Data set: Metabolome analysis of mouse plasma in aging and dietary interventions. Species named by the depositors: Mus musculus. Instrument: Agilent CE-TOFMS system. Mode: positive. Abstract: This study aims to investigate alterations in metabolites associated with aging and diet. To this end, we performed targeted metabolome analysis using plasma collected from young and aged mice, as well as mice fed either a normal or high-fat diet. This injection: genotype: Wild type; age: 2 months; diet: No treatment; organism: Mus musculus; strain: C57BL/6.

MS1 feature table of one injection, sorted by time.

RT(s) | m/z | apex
2468 | 68.023 | 3.8e3
2468 | 66.926 | 3.2e3
2469 | 311.254 | 4.8e3
2469 | 116.996 | 4.6e3
2469 | 107.072 | 3.7e3
2469 | 65.996 | 8.9e3
2470 | 65.864 | 1.1e4
2471 | 129.029 | 1.2e4
2471 | 66.024 | 8.7e3
2471 | 101.013 | 2.9e3
2471 | 125.043 | 2.2e3
2473 | 487.358 | 3.0e3
2473 | 66.277 | 7.1e3
2473 | 68.018 | 4.2e3
2473 | 162.996 | 4.0e3
2473 | 385.290 | 2.5e3
2474 | 251.073 | 2.2e3
2475 | 66.479 | 5.4e3
2475 | 66.884 | 3.4e3
2475 | 182.038 | 2.7e3
2475 | 69.000 | 4.8e3
2475 | 297.238 | 2.6e3
2476 | 66.160 | 1.3e4
2476 | 97.202 | 2.4e3
2477 | 129.033 | 1.2e4
2477 | 66.512 | 5.0e3
2477 | 66.983 | 3.1e3
2477 | 125.039 | 2.6e3
2477 | 66.846 | 3.5e3
2477 | 67.219 | 2.9e3
2478 | 68.997 | 5.7e3
2478 | 66.794 | 3.6e3
2479 | 297.245 | 2.8e3
2480 | 66.959 | 3.4e3
2480 | 182.033 | 2.6e3
2481 | 67.389 | 2.4e3
2481 | 64.928 | 2.2e3
2483 | 66.936 | 3.3e3
2485 | 116.986 | 4.6e3
2487 | 135.028 | 3.8e3
2487 | 163.001 | 3.3e3
2487 | 251.074 | 2.6e3
2488 | 68.076 | 2.5e3
2489 | 68.024 | 3.8e3
2489 | 65.874 | 1.1e4
2491 | 67.228 | 2.8e3
2491 | 66.028 | 8.7e3
2491 | 66.983 | 3.0e3
2491 | 183.210 | 2.3e3
2493 | 129.033 | 1.2e4
2493 | 101.011 | 2.9e3
2493 | 68.071 | 2.6e3
2494 | 107.072 | 3.6e3
2496 | 65.930 | 9.5e3
2496 | 385.290 | 2.5e3
2497 | 66.582 | 4.6e3
2497 | 68.015 | 3.6e3
2497 | 116.996 | 5.0e3
2497 | 162.995 | 4.0e3
2498 | 67.025 | 3.2e3
2498 | 125.043 | 2.4e3
2499 | 182.033 | 3.2e3
2501 | 66.399 | 6.0e3
2501 | 66.559 | 4.7e3
2501 | 67.351 | 2.5e3
2501 | 97.216 | 2.2e3
2502 | 67.002 | 3.0e3
2502 | 195.032 | 2.2e3
2503 | 129.032 | 1.3e4
2503 | 487.365 | 3.0e3
2503 | 66.502 | 5.3e3
2504 | 297.238 | 2.6e3
2505 | 68.023 | 3.9e3
2505 | 195.027 | 2.4e3
2509 | 267.234 | 2.2e3
2510 | 65.921 | 9.7e3
2510 | 182.038 | 2.9e3
2511 | 64.886 | 2.3e3
2511 | 67.446 | 2.3e3
2512 | 66.160 | 1.3e4
2512 | 83.149 | 2.3e3
2512 | 67.427 | 2.3e3
2513 | 65.818 | 1.2e4
2513 | 163.001 | 3.6e3
2513 | 251.074 | 2.4e3
2514 | 65.949 | 8.9e3
2515 | 487.366 | 2.8e3
